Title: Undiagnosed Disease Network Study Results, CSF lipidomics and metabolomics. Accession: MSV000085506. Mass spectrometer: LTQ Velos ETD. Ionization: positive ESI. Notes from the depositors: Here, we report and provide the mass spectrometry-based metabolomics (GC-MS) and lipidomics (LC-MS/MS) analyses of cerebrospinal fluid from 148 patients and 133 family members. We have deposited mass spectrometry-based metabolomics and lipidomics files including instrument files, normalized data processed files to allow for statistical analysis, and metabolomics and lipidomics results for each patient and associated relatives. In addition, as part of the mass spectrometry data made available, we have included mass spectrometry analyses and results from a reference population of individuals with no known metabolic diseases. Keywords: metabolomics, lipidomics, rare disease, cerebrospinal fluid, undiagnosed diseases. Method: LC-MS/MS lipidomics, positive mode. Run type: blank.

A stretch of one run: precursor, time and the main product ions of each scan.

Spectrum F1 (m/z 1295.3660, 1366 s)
m/z (Th)	INTENSITY [%]
281.200	4
283.087	5
341.137	9
343.099	5
354.967	25
356.148	8
357.186	11
371.032	6
429.110	20
430.164	15
431.167	8
431.898	5
445.107	5
503.159	20
505.099	12
1245.289	7
1259.800	20
1261.193	100

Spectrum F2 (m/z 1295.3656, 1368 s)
m/z (Th)	INTENSITY [%]
281.049	13
307.774	5
341.036	14
354.959	14
356.173	20
371.266	6
429.126	38
430.185	15
446.131	5
503.391	23
504.324	8
815.385	5
947.377	6
1244.308	15
1257.562	7
1258.359	10
1259.163	28
1260.266	100

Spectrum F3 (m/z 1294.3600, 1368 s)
m/z (Th)	INTENSITY [%]
281.053	11
341.117	17
355.134	46
369.090	6
371.161	9
429.042	52
445.127	16
503.175	26
519.126	4
577.152	11
1243.242	8
1258.190	27
1259.154	100

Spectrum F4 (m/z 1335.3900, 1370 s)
m/z (Th)	INTENSITY [%]
473.769	36
964.696	64
1098.291	88
1112.505	42
1158.986	37
1205.785	33
1226.860	44
1244.482	38
1247.026	83
1275.500	27
1276.877	64
1280.872	45
1284.949	57
1289.428	55
1297.840	62
1299.143	100
1303.059	29
1317.173	28

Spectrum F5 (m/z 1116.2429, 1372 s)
m/z (Th)	INTENSITY [%]
758.204	9
832.303	12
867.041	13
891.860	10
905.241	11
906.063	23
953.927	10
980.111	39
994.045	100
1010.210	25
1027.974	14
1068.246	93
1074.894	26
1076.241	38
1082.345	56
1084.206	54
1099.664	33
1100.338	60

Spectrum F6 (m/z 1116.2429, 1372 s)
m/z (Th)	INTENSITY [%]
845.291	4
891.198	14
905.209	34
954.147	6
979.229	48
993.192	100
993.951	11
1009.398	13
1028.147	15
1057.875	6
1067.181	73
1074.936	6
1081.195	24
1082.460	7
1083.409	28
1098.572	31
1099.418	68
1100.161	5

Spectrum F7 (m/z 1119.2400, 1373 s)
m/z (Th)	INTENSITY [%]
819.109	8
820.000	6
908.154	19
979.156	5
982.294	23
996.205	76
1012.391	6
1059.420	8
1061.096	7
1061.870	8
1070.179	67
1074.969	21
1075.868	25
1084.368	30
1086.452	12
1101.204	13
1102.222	100
1102.984	6

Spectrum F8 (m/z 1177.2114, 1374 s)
m/z (Th)	INTENSITY [%]
833.280	5
864.979	4
906.100	7
953.266	5
967.255	11
1040.415	6
1041.131	12
1071.181	30
1119.212	5
1129.186	48
1136.029	6
1143.369	38
1145.189	17
1161.127	100

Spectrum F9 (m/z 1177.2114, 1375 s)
m/z (Th)	INTENSITY [%]
952.102	11
966.100	6
1040.137	24
1068.993	5
1070.164	5
1127.311	5
1128.203	21
1142.078	25
1143.131	10
1144.095	5
1159.988	100
1160.973	5

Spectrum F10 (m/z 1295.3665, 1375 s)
m/z (Th)	INTENSITY [%]
286.949	12
355.139	35
357.218	21
358.365	11
429.139	20
430.247	20
504.202	21
521.176	13
580.105	17
1198.418	13
1208.980	22
1235.375	12
1245.573	12
1259.852	15
1260.761	27
1261.780	52
1262.492	100
1279.960	15

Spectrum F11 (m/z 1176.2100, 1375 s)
m/z (Th)	INTENSITY [%]
951.162	7
954.012	8
965.227	5
987.002	4
1039.068	32
1053.239	14
1069.143	18
1088.169	5
1091.446	4
1126.198	6
1127.202	36
1139.981	6
1141.102	39
1142.615	11
1143.330	9
1146.041	4
1159.116	100

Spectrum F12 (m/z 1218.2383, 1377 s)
m/z (Th)	INTENSITY [%]
328.925	11
572.992	12
629.491	12
728.930	27
825.897	7
893.226	12
924.699	8
1019.869	17
1061.067	20
1131.339	85
1133.957	31
1134.643	100
1169.574	40

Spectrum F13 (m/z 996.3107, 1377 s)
m/z (Th)	INTENSITY [%]
147.066	5
149.045	13
207.033	5
221.085	4
223.064	11
225.043	11
266.999	23
281.052	38
285.010	35
299.062	22
341.018	50
355.070	100
359.029	30
415.036	5
429.089	9

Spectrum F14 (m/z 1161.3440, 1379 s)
m/z (Th)	INTENSITY [%]
342.205	13
355.181	13
356.438	11
357.184	7
369.271	13
429.193	31
431.150	33
446.071	9
502.729	8
650.094	10
817.295	11
890.771	8
1074.049	7
1095.937	10
1111.767	36
1112.486	42
1113.495	100
1127.430	33

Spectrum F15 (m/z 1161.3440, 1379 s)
m/z (Th)	INTENSITY [%]
281.123	36
341.081	14
355.054	12
356.168	9
372.015	8
429.227	38
430.169	29
503.140	13
504.199	16
519.551	8
830.568	7
874.084	7
1055.208	7
1103.673	11
1110.157	10
1111.149	18
1112.341	100
1126.171	45

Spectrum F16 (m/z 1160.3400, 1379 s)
m/z (Th)	INTENSITY [%]
341.009	12
355.135	44
358.845	5
371.143	10
429.092	54
445.098	6
503.144	29
519.034	7
577.083	13
755.468	6
967.057	5
1081.977	9
1095.218	4
1097.804	5
1100.497	4
1110.343	47
1111.364	100
1125.411	25

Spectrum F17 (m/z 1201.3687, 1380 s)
m/z (Th)	INTENSITY [%]
757.210	30
817.719	61
867.682	85
906.474	49
1039.180	13
1044.424	57
1069.917	54
1122.792	41
1142.167	98
1153.781	10
1167.009	33
1178.733	15
1184.436	100
1185.381	80

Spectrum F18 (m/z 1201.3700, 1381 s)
m/z (Th)	INTENSITY [%]
654.359	24
659.474	43
681.586	23
722.530	18
891.082	27
932.020	34
966.443	24
979.253	20
980.432	33
1023.229	20
1113.184	64
1136.084	24
1141.192	20
1149.674	18
1151.775	18
1153.927	17
1182.521	100
1184.014	47

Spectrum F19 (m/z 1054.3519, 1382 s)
m/z (Th)	INTENSITY [%]
221.034	10
355.101	8
673.940	6
683.065	7
684.128	11
744.165	10
758.173	15
831.272	13
832.178	17
877.129	8
878.067	6
891.106	18
892.147	59
961.243	6
965.495	33
966.208	100
969.686	6
1036.909	21

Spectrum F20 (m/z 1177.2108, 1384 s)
m/z (Th)	INTENSITY [%]
675.811	16
924.467	15
999.873	25
1041.199	48
1055.132	95
1063.154	32
1070.310	29
1071.476	27
1100.674	21
1119.560	28
1128.483	24
1129.335	85
1130.733	30
1133.446	60
1141.961	20
1143.287	75
1159.524	42
1161.022	100

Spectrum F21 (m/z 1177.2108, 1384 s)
m/z (Th)	INTENSITY [%]
296.070	15
342.979	17
429.103	11
815.182	11
964.014	17
990.082	11
1000.986	11
1014.050	26
1040.073	18
1070.019	13
1092.493	14
1117.596	15
1119.169	12
1121.116	23
1128.283	32
1132.713	19
1142.276	17
1160.066	100

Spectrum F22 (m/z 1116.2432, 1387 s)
m/z (Th)	INTENSITY [%]
892.091	14
905.989	16
919.273	12
920.059	21
979.421	13
980.240	37
993.997	37
1009.230	48
1010.177	89
1029.209	12
1068.229	42
1076.015	13
1077.925	11
1081.482	21
1082.249	100
1084.227	37
1098.906	17
1100.153	55

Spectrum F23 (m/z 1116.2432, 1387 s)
m/z (Th)	INTENSITY [%]
863.506	14
904.893	10
954.201	10
979.108	30
993.126	59
1008.366	31
1009.199	100
1027.113	15
1028.031	27
1031.511	8
1056.112	8
1067.082	36
1074.869	10
1075.806	9
1081.125	82
1083.228	16
1098.136	12
1099.160	44

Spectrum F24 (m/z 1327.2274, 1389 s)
m/z (Th)	INTENSITY [%]
804.685	5
871.200	5
1100.934	18
1130.903	5
1175.205	11
1188.263	16
1189.013	39
1203.130	19
1205.020	26
1221.205	26
1265.187	4
1276.416	11
1277.075	100
1278.102	5
1283.882	10
1293.016	98
1293.724	5
1310.161	8

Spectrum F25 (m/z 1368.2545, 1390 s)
m/z (Th)	INTENSITY [%]
537.599	49
637.194	80
769.438	67
1004.941	44
1009.764	56
1022.612	35
1060.771	31
1116.987	30
1163.577	42
1199.663	51
1225.541	39
1252.365	37
1283.587	49
1284.634	54
1329.965	48
1340.473	100
1351.077	41
1353.270	43

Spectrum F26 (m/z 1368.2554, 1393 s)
m/z (Th)	INTENSITY [%]
355.141	89
429.156	73
445.367	28
503.152	61
577.112	47
610.451	16
1079.682	18
1191.903	17
1279.959	35
1283.382	36
1310.498	20
1316.422	19
1331.353	55
1332.684	57
1333.314	100
1349.907	48
1350.869	38
1352.289	17

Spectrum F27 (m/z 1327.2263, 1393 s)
m/z (Th)	INTENSITY [%]
1100.121	22
1114.098	20
1174.227	6
1184.058	9
1187.259	9
1188.113	51
1202.384	24
1203.586	10
1204.261	24
1219.721	16
1220.327	23
1242.330	5
1269.355	6
1276.229	100
1290.924	5
1292.251	77
1308.959	7
1309.864	9

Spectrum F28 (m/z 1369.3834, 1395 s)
m/z (Th)	INTENSITY [%]
281.056	8
281.943	7
341.087	9
343.079	7
355.140	35
356.173	11
357.094	14
429.087	35
430.080	24
431.114	18
432.172	7
503.360	14
504.084	18
505.097	13
1319.654	9
1334.201	14
1335.627	80
1336.427	100

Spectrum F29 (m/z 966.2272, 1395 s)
m/z (Th)	INTENSITY [%]
147.066	29
149.045	76
167.056	9
207.032	12
221.085	74
225.043	26
239.095	21
281.051	24
299.062	12
341.018	13
355.071	9
400.985	22
460.951	35
475.004	13
534.971	50
594.938	61
608.989	8
668.956	100

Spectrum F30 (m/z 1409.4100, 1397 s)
m/z (Th)	INTENSITY [%]
470.000	41
518.953	46
772.272	22
873.403	56
885.011	18
948.235	36
959.132	58
963.189	47
987.025	45
1127.422	64
1170.622	17
1260.231	36
1321.048	100
1324.515	16
1346.507	41
1390.970	92
1391.626	20
1392.330	48

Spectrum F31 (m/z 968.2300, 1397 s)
m/z (Th)	INTENSITY [%]
147.066	21
149.045	97
221.085	84
223.081	16
225.043	27
239.095	21
281.051	17
460.951	15
462.951	22
534.970	24
535.972	18
536.969	31
594.938	21
595.937	16
596.935	52
668.955	25
669.956	30
670.955	100

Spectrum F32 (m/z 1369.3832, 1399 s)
m/z (Th)	INTENSITY [%]
282.180	6
342.213	6
355.162	31
356.185	20
357.152	6
373.176	7
429.167	48
430.112	19
431.170	17
447.126	6
495.002	9
503.064	19
505.094	13
577.154	6
874.707	11
1319.211	7
1334.607	62
1335.416	100

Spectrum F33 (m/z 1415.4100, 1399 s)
m/z (Th)	INTENSITY [%]
375.979	21
403.336	27
461.178	31
894.119	25
1037.376	22
1061.339	26
1119.355	21
1193.067	22
1279.461	25
1291.609	66
1327.162	100
1327.989	21
1333.435	32
1352.213	42
1379.701	39
1396.710	35
1398.975	84
1400.126	24

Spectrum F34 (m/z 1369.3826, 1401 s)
m/z (Th)	INTENSITY [%]
281.162	8
325.028	9
341.116	8
355.112	51
356.108	9
371.249	14
429.185	83
430.112	16
445.116	6
470.984	4
503.055	28
504.282	6
576.826	5
1154.181	7
1318.103	7
1332.615	27
1333.441	35
1334.343	100

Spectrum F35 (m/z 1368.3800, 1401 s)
m/z (Th)	INTENSITY [%]
281.097	14
294.982	9
340.939	14
354.982	68
371.151	7
429.104	94
445.107	17
503.045	47
577.109	10
651.041	7
725.167	7
873.041	10
1012.000	6
1111.250	11
1316.829	16
1331.199	22
1332.336	49
1333.276	100

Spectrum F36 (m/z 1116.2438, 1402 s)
m/z (Th)	INTENSITY [%]
892.001	24
895.370	31
905.100	27
906.036	22
940.821	20
979.422	21
980.139	100
994.146	18
1029.123	24
1068.276	68
1073.021	22
1074.822	58
1075.877	28
1082.174	62
1083.349	24
1084.280	56
1099.330	20
1099.962	38

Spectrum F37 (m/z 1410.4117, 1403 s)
m/z (Th)	INTENSITY [%]
670.701	27
978.115	34
1062.657	28
1087.786	40
1232.988	28
1249.183	70
1275.660	69
1295.533	13
1323.366	31
1353.137	21
1358.315	48
1360.123	25
1372.700	100
1374.252	30

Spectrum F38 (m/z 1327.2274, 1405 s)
m/z (Th)	INTENSITY [%]
569.438	9
1101.311	9
1115.031	11
1130.867	8
1183.705	6
1188.222	7
1189.135	51
1202.771	32
1203.541	15
1204.288	12
1205.196	74
1220.125	41
1221.081	100
1276.556	30
1277.238	74
1292.136	21
1293.207	74
1310.358	27

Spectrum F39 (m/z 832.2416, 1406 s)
m/z (Th)	INTENSITY [%]
147.066	10
149.045	28
207.033	7
221.085	48
225.043	15
239.095	12
266.999	12
281.052	48
285.010	18
299.062	27
326.966	6
341.018	27
344.977	7
355.070	100
359.029	17
400.985	12
415.037	23
429.090	6

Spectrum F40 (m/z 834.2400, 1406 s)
m/z (Th)	INTENSITY [%]
147.066	19
149.045	45
221.085	70
222.085	15
225.043	23
239.095	19
281.052	58
282.053	21
283.049	24
285.010	23
299.062	32
341.018	26
343.017	17
355.070	100
356.071	46
357.068	69
415.037	17
417.036	20

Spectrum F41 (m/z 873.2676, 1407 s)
m/z (Th)	INTENSITY [%]
415.346	35
443.303	34
484.463	38
498.380	23
559.674	40
560.481	21
593.317	19
603.516	37
614.464	48
624.587	50
667.527	24
741.413	30
757.482	54
788.222	28
813.236	78
838.629	62
856.753	100
863.743	21

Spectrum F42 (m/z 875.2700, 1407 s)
m/z (Th)	INTENSITY [%]
354.906	62
395.207	37
504.258	50
577.426	34
629.254	56
742.086	52
790.071	49
815.264	21
816.527	97
839.592	100
840.264	72
846.089	54

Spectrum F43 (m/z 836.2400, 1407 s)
m/z (Th)	INTENSITY [%]
149.045	43
151.042	18
221.085	61
222.085	22
223.081	31
281.052	40
282.052	28
283.049	41
287.007	18
299.062	26
301.059	26
343.016	25
355.070	60
356.071	49
357.068	100
358.068	40
359.065	28
417.035	26

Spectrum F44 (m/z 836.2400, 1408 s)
m/z (Th)	INTENSITY [%]
267.027	8
268.980	8
281.068	15
282.023	10
283.067	18
284.072	7
355.076	52
356.097	48
357.106	100
358.072	35
359.065	32
431.112	13
433.105	6
505.075	15
506.207	8
507.177	14
581.165	6
819.280	10

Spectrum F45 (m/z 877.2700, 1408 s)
m/z (Th)	INTENSITY [%]
282.167	30
293.142	19
309.256	29
460.989	28
519.418	25
580.251	25
595.056	33
607.490	20
643.449	25
761.504	51
789.598	100
792.092	22
816.403	29
829.384	31
844.716	29
848.433	34
859.889	40
865.528	28

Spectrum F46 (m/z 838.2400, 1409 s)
m/z (Th)	INTENSITY [%]
281.046	10
282.027	10
283.018	20
284.008	12
284.992	11
355.055	26
356.056	35
357.055	100
358.026	70
359.043	73
359.988	21
360.998	12
432.039	10
433.081	14
505.070	10
506.059	11
507.090	19
821.156	13

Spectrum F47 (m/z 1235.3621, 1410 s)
m/z (Th)	INTENSITY [%]
267.116	12
281.120	9
355.045	32
356.191	11
357.058	23
371.120	10
429.071	34
430.215	15
431.181	18
503.237	33
504.411	25
505.201	9
578.165	7
1185.847	12
1186.596	37
1187.398	100
1200.314	13
1201.435	37

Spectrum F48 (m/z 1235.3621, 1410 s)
m/z (Th)	INTENSITY [%]
280.992	9
282.151	7
341.040	12
355.060	16
355.885	11
371.024	4
429.150	20
430.085	14
445.077	5
503.112	15
504.160	19
651.191	6
1150.356	4
1170.159	5
1185.150	22
1186.145	100
1200.250	32

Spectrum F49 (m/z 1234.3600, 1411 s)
m/z (Th)	INTENSITY [%]
266.959	4
281.075	14
299.215	7
341.047	23
355.054	35
371.123	4
429.098	67
445.147	9
503.038	42
577.170	12
725.148	5
963.333	5
1042.023	9
1169.053	9
1184.405	27
1185.202	100
1199.371	24
1216.259	5

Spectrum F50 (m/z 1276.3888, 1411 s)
m/z (Th)	INTENSITY [%]
737.612	12
1013.205	12
1027.200	33
1040.365	14
1054.725	13
1100.972	18
1113.141	19
1115.238	15
1163.641	18
1187.180	42
1188.502	100
1189.248	86
1211.115	13
1225.459	19
1241.808	27
1245.376	19
1259.380	16
1260.347	67

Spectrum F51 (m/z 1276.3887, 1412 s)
m/z (Th)	INTENSITY [%]
355.127	17
673.055	5
1026.047	7
1054.528	6
1099.125	9
1100.134	26
1114.449	25
1187.922	100
1210.882	13
1214.665	5
1216.161	17
1224.292	6
1240.129	5
1249.210	25
1251.386	18
1258.054	10

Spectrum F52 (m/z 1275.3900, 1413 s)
m/z (Th)	INTENSITY [%]
965.300	6
1018.611	4
1024.682	8
1053.502	7
1072.249	4
1102.698	11
1113.287	39
1159.517	16
1175.205	4
1179.102	8
1187.337	41
1202.032	3
1215.049	7
1217.888	3
1225.141	6
1239.852	8
1257.936	9
1275.405	100

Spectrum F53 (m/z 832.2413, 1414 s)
m/z (Th)	INTENSITY [%]
147.066	11
149.045	27
207.033	6
221.085	43
225.043	14
239.096	11
266.999	10
281.052	48
285.010	17
299.062	27
326.966	6
341.018	27
344.977	7
355.070	100
359.029	14
400.985	12
415.037	22
429.090	6

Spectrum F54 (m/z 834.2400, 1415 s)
m/z (Th)	INTENSITY [%]
147.066	16
149.045	46
221.085	69
222.085	15
225.043	22
281.052	53
282.051	19
283.049	22
285.010	27
299.062	36
341.018	25
343.016	15
355.070	100
356.071	48
357.068	65
359.028	17
415.036	17
417.033	18

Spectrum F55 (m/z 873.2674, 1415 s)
m/z (Th)	INTENSITY [%]
423.202	42
597.199	14
617.591	28
665.473	35
713.497	17
733.349	13
785.776	23
788.084	14
797.573	51
812.280	22
822.369	37
836.971	17
838.728	100
841.673	20
850.523	19
854.703	36
855.696	48
856.721	58

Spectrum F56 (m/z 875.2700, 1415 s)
m/z (Th)	INTENSITY [%]
445.004	28
469.468	55
481.408	50
499.272	38
597.375	24
629.278	61
784.762	83
793.452	74
817.608	100
821.704	14
827.605	30
837.591	72
839.843	88
848.464	40
857.208	11
858.694	41

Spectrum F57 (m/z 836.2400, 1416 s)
m/z (Th)	INTENSITY [%]
149.045	43
221.085	58
222.085	22
223.081	31
225.044	25
281.052	43
282.051	23
283.049	39
299.061	25
301.061	31
341.019	17
343.017	26
355.070	52
356.071	52
357.068	100
358.069	29
359.067	21
417.036	26

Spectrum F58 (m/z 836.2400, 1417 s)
m/z (Th)	INTENSITY [%]
269.025	6
281.100	17
282.082	10
283.003	13
355.043	47
356.099	59
357.084	100
358.089	38
359.061	25
431.157	16
432.117	5
433.134	5
504.305	6
505.231	16
506.148	8
507.076	13
581.114	7
819.068	16

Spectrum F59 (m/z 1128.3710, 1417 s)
m/z (Th)	INTENSITY [%]
326.255	30
355.070	66
356.194	41
563.432	19
701.287	14
810.874	18
1007.812	17
1011.206	18
1041.239	44
1066.771	19
1079.184	20
1080.090	18
1086.974	22
1093.393	34
1094.209	15
1110.815	24
1111.931	100
1113.210	31

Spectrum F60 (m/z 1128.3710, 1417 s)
m/z (Th)	INTENSITY [%]
355.168	16
465.405	4
578.783	4
892.402	4
966.273	7
970.912	7
975.016	7
1000.723	5
1036.477	12
1037.526	10
1040.131	28
1043.274	10
1070.766	20
1074.939	5
1077.019	7
1092.234	5
1111.007	100
1111.844	9
